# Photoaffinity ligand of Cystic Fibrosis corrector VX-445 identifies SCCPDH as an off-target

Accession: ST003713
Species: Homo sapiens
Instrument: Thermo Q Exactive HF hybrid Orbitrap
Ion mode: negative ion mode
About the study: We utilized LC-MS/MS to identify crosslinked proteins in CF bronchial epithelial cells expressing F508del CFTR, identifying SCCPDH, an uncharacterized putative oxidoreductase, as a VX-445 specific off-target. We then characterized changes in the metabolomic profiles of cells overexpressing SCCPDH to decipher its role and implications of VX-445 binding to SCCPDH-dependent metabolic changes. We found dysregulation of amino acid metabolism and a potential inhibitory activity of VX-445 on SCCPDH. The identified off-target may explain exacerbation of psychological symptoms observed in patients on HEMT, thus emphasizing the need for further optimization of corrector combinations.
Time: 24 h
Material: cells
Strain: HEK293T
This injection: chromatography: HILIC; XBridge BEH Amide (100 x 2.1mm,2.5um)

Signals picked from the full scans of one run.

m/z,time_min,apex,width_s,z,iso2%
107.025,15.77,5.1e4,2,-,-
90.010,15.78,6.0e4,5,1,-
116.928,15.79,8.1e4,5,-,-
132.867,15.80,7.8e4,2,-,-
112.985,15.81,2.2e5,3,-,-
174.956,15.82,2.3e5,2,-,-
89.024,15.82,1.9e5,2,-,-
134.046,15.82,7.4e4,6,-,-
88.988,15.83,1.3e5,1,-,-
109.040,15.83,1.3e5,1,1,-
90.010,15.83,1.0e5,7,-,-
107.025,15.83,9.0e4,3,1,-
190.928,15.83,7.0e4,5,-,-
95.025,15.83,6.9e4,29,-,-
92.025,15.83,6.5e4,1,-,-
122.035,15.83,6.5e4,1,-,-
104.025,15.83,5.5e4,3,-,-
136.051,15.83,5.4e4,1,-,-
91.030,15.83,5.2e4,18,-,-
121.040,15.83,4.9e4,45,-,-
84.009,15.83,4.7e4,35,-,-
116.025,15.83,4.3e4,36,-,-
72.993,15.83,4.2e4,1,-,-
98.025,15.83,4.0e4,1,-,-
93.009,15.83,4.0e4,48,-,-
82.030,15.83,3.7e4,1,-,-
88.004,15.83,3.6e4,2,-,-
110.035,15.83,3.4e4,2,-,-
108.020,15.83,3.2e4,1,-,-
111.019,15.83,3.2e4,1,-,-
130.040,15.83,3.1e4,147,-,-
134.035,15.83,3.1e4,1,-,-
75.009,15.83,3.1e4,1,-,-
148.051,15.83,3.0e4,1,-,-
125.035,15.83,3.0e4,1,-,-
107.036,15.83,2.9e4,1,-,-
94.005,15.83,2.8e4,32,-,-
120.056,15.83,2.5e4,1,-,-
164.046,15.83,2.4e4,440,-,-
100.004,15.83,2.4e4,1,-,-
119.024,15.83,2.4e4,157,-,-
96.009,15.83,2.3e4,3,-,-
145.051,15.83,2.3e4,1,-,-
116.928,15.85,7.6e4,4,-,-
107.025,15.85,5.8e4,1,-,-
78.959,15.86,1.1e5,3,-,-
174.956,15.89,2.4e5,9,-,-
191.019,15.89,1.7e5,3,-,-
104.025,15.89,4.8e4,6,-,-
112.985,15.89,2.3e5,6,-,-
107.025,15.89,5.7e4,3,-,-
106.041,15.90,8.6e4,3,-,-
191.019,15.92,1.6e5,5,-,-
78.959,15.92,1.1e5,2,-,-
90.010,15.92,5.6e4,1,-,-
116.928,15.93,9.0e4,3,-,-
190.928,15.93,6.6e4,11,-,-
90.010,15.94,6.3e4,3,-,-
89.024,15.95,2.0e5,7,-,-
107.025,15.95,5.8e4,3,-,-
132.867,15.96,9.0e4,6,-,-
146.938,15.96,4.2e4,11,-,-
89.024,15.98,1.9e5,5,-,-
107.025,15.98,5.4e4,2,-,-
112.985,15.99,2.2e5,2,-,-
132.867,15.99,9.9e4,1,-,-
134.047,15.99,7.7e4,13,-,-
93.009,15.99,2.6e4,23,-,-
90.010,16.00,6.1e4,3,1,-
104.025,16.01,4.5e4,4,-,-
112.985,16.01,2.2e5,4,-,-
106.041,16.02,9.4e4,7,-,-
191.019,16.03,1.5e5,4,-,-
90.010,16.04,5.9e4,3,-,-
174.956,16.05,2.3e5,5,-,-
78.959,16.07,1.0e5,2,-,-
89.024,16.07,2.0e5,3,-,-
191.019,16.07,1.5e5,1,-,-
132.867,16.07,8.9e4,7,-,-
134.047,16.07,7.4e4,1,-,-
104.025,16.07,4.7e4,3,-,-
116.928,16.09,7.0e4,4,-,-
90.010,16.09,6.1e4,3,-,-
91.030,16.09,3.4e4,10,-,-
191.019,16.09,1.5e5,3,-,-
146.965,16.10,5.9e4,27,-,-
174.956,16.11,2.3e5,3,-,-
78.959,16.11,1.1e5,8,-,-
106.041,16.11,7.5e4,4,-,-
116.928,16.12,7.4e4,1,-,-
174.956,16.13,2.2e5,2,-,-
107.025,16.13,6.0e4,10,-,-
90.010,16.14,6.2e4,3,-,-
174.956,16.15,2.3e5,5,-,-
112.985,16.16,2.3e5,7,-,-
191.019,16.16,1.5e5,6,-,-
89.024,16.17,1.9e5,5,-,-
107.025,16.18,5.6e4,3,-,-
164.956,16.18,3.4e4,56,-,-
106.041,16.19,6.7e4,2,-,-
